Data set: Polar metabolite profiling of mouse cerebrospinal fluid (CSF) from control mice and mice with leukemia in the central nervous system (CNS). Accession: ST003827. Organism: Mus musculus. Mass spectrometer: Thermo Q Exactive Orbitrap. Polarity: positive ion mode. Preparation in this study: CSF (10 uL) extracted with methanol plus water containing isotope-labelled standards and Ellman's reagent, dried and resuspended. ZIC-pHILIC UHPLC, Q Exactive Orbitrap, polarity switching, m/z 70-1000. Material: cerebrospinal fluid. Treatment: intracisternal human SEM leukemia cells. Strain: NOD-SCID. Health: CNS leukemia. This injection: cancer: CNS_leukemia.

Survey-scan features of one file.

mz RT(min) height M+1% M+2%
301.119 6.40 5.2e5 - -
220.129 6.40 5.1e5 - -
230.102 6.40 4.7e5 - -
96.044 6.40 2.7e5 - -
288.070 6.40 2.7e5 - -
120.031 6.40 2.4e5 - -
203.179 6.40 2.2e5 - -
80.049 6.40 2.2e5 - -
319.065 6.40 1.9e5 - -
102.058 6.43 8.8e5 - -
349.140 6.43 3.9e5 - -
120.100 6.43 3.3e5 - -
260.112 6.43 3.2e5 - -
208.108 6.43 2.4e5 - -
135.101 6.46 7.5e5 - -
120.085 6.46 4.4e5 - -
250.109 6.46 4.3e5 - -
130.061 6.46 4.1e5 - -
102.027 6.46 4.0e5 - -
838.910 6.46 2.6e5 - -
852.886 6.46 2.3e5 - -
369.149 6.46 2.0e5 - -
136.087 6.46 2.0e5 - -
144.085 6.48 1.2e6 - -
120.062 6.48 8.4e5 - -
226.118 6.48 7.5e5 - -
112.050 6.48 7.0e5 - -
194.102 6.48 6.3e5 - -
244.092 6.48 5.9e5 - -
121.062 6.48 5.5e5 - -
174.112 6.48 3.0e5 - -
124.059 6.48 3.0e5 - -
125.023 6.48 2.9e5 - -
148.087 6.48 2.6e5 - -
85.048 6.48 2.1e5 - -
459.974 6.48 2.1e5 - -
363.092 6.48 2.0e5 - -
141.071 6.48 2.0e5 - -
373.123 6.48 1.4e5 - -
286.139 6.51 1.2e6 - -
256.129 6.51 5.6e5 - -
341.154 6.51 4.4e5 - -
199.063 6.51 4.0e5 - -
175.107 6.51 4.0e5 - -
173.044 6.51 3.1e5 - -
141.060 6.51 2.6e5 - -
267.154 6.51 2.4e5 - -
185.083 6.51 2.4e5 - -
392.118 6.51 2.4e5 - -
177.095 6.51 1.7e5 - -
114.066 6.51 1.7e5 - -
193.118 6.53 2.0e6 - -
274.139 6.53 1.5e6 - -
102.059 6.53 7.1e5 - -
178.107 6.53 3.3e5 - -
143.034 6.53 3.1e5 - -
159.069 6.53 2.8e5 - -
225.116 6.53 2.3e5 - -
438.123 6.53 1.8e5 - -
148.097 6.56 1.5e6 - -
113.023 6.56 7.1e5 - -
204.134 6.56 7.1e5 - -
116.107 6.56 4.0e5 - -
160.073 6.56 3.5e5 - -
320.114 6.56 3.0e5 - -
157.133 6.56 2.7e5 - -
216.097 6.56 2.1e5 - -
298.091 6.56 1.9e5 - -
316.150 6.56 1.6e5 - -
367.143 6.59 1.9e6 18 -
292.119 6.59 4.5e5 - -
233.084 6.59 4.4e5 - -
365.127 6.59 4.2e5 - -
164.082 6.59 2.9e5 - -
163.071 6.61 3.8e5 - -
162.112 6.61 2.8e5 - -
142.063 6.61 2.3e5 - -
336.128 6.61 2.2e5 - -
108.044 6.61 1.7e5 - -
197.056 6.64 1.3e6 - -
214.118 6.64 4.5e5 - -
143.053 6.64 2.7e5 - -
222.088 6.64 2.1e5 - -
140.034 6.64 2.0e5 - -
207.076 6.64 1.7e5 - -
112.095 6.64 1.6e5 - -
224.112 6.67 2.1e6 - -
134.081 6.67 1.9e6 - -
120.102 6.67 9.0e5 - -
160.108 6.67 5.4e5 - -
102.060 6.67 2.9e5 - -
351.139 6.69 4.9e5 - -
188.128 6.69 3.1e5 - -
102.066 6.69 1.9e5 - -
210.087 6.69 1.8e5 - -
247.128 6.72 1.4e6 - -
268.129 6.72 6.1e5 - -
238.118 6.72 1.8e5 - -
217.118 6.72 1.7e5 - -
445.977 6.72 1.4e5 - -
127.039 6.75 1.0e6 - -
305.134 6.75 1.0e6 - -
263.123 6.75 9.3e5 - -
307.121 6.75 8.9e5 - -
277.139 6.75 4.9e5 - -
156.029 6.75 3.4e5 - -
306.108 6.75 2.2e5 - -
357.092 6.75 1.7e5 - -
191.081 6.75 1.6e5 - -
172.108 6.77 1.7e6 - -
269.124 6.77 1.1e6 17 -
269.113 6.77 1.0e6 - -
145.049 6.77 5.3e5 - -
188.103 6.77 3.8e5 - -
189.123 6.77 2.5e5 - -
152.107 6.77 1.8e5 - -
139.039 6.77 1.6e5 - -
118.123 6.77 1.6e5 - -
376.123 6.77 1.5e5 - -
191.164 6.77 1.4e5 - -
108.068 6.77 1.3e5 - -
230.186 6.80 5.8e5 - -
210.097 6.80 2.7e5 - -
97.076 6.83 1.9e5 - -
300.107 6.83 1.8e5 - -
263.095 6.83 1.5e5 - -
347.096 6.83 1.3e5 - -
328.102 6.83 1.3e5 - -
185.165 6.83 1.3e5 - -
179.081 6.85 2.1e6 - -
380.090 6.85 9.0e5 - -
294.118 6.85 5.3e5 - -
188.055 6.85 4.2e5 - -
428.275 6.85 4.0e5 - -
213.123 6.85 4.0e5 - -
142.134 6.85 2.9e5 - -
431.383 6.85 2.9e5 - -
154.069 6.85 1.7e5 - -
160.097 6.88 1.8e6 - -
407.184 6.88 1.1e6 21 -
177.102 6.88 4.5e5 - -
308.133 6.88 3.9e5 - -
240.078 6.88 2.1e5 - -
235.092 6.91 2.7e5 - -
130.086 6.93 2.5e6 6 -
271.139 6.93 1.3e6 - -
280.150 6.93 4.2e5 - -
276.195 6.93 2.3e5 - -
168.113 6.93 1.7e5 - -
246.108 6.93 1.4e5 - -
175.071 6.93 1.2e5 - -
240.109 6.96 6.1e5 - -
235.128 6.96 4.2e5 - -
440.942 6.96 4.1e5 - -
112.095 6.96 2.1e5 - -
198.123 6.96 1.8e5 - -
157.049 6.96 1.4e5 - -
129.102 6.99 1.4e6 - -
234.144 6.99 2.0e5 - -
186.123 7.01 5.2e5 - -
307.149 7.01 2.0e5 - -
185.083 7.01 1.5e5 - -
80.049 7.01 1.4e5 - -
262.111 7.04 2.7e5 - -
309.137 7.04 2.3e5 - -
266.113 7.04 1.4e5 - -
232.129 7.06 9.3e5 - -
326.070 7.06 2.5e5 - -
354.150 7.06 2.5e5 - -
436.341 7.06 2.2e5 - -
210.123 7.06 1.9e5 - -
119.060 7.06 1.8e5 - -
230.113 7.09 1.2e6 - -
208.092 7.09 5.7e5 - -
176.128 7.09 5.5e5 - -
253.118 7.09 5.1e5 - -
196.108 7.09 3.7e5 - -
158.092 7.09 3.5e5 - -
222.055 7.09 2.8e5 - -
279.046 7.09 1.9e5 - -
413.140 7.12 1.0e6 - -
206.077 7.12 7.4e5 - -
251.102 7.12 7.4e5 - -
194.084 7.12 4.3e5 - -
260.123 7.12 3.3e5 - -
165.102 7.12 3.1e5 - -
264.155 7.12 2.9e5 - -
117.139 7.12 2.9e5 - -
168.077 7.12 2.5e5 - -
358.196 7.12 2.3e5 - -
180.113 7.14 1.9e6 - -
288.107 7.14 1.3e6 - -
181.028 7.14 1.3e6 - -
310.112 7.14 1.2e6 - -
168.069 7.14 6.2e5 - -
177.087 7.14 4.1e5 - -
302.134 7.14 3.9e5 - -
349.140 7.14 3.7e5 - -
295.053 7.14 3.7e5 - -
303.144 7.14 3.5e5 - -
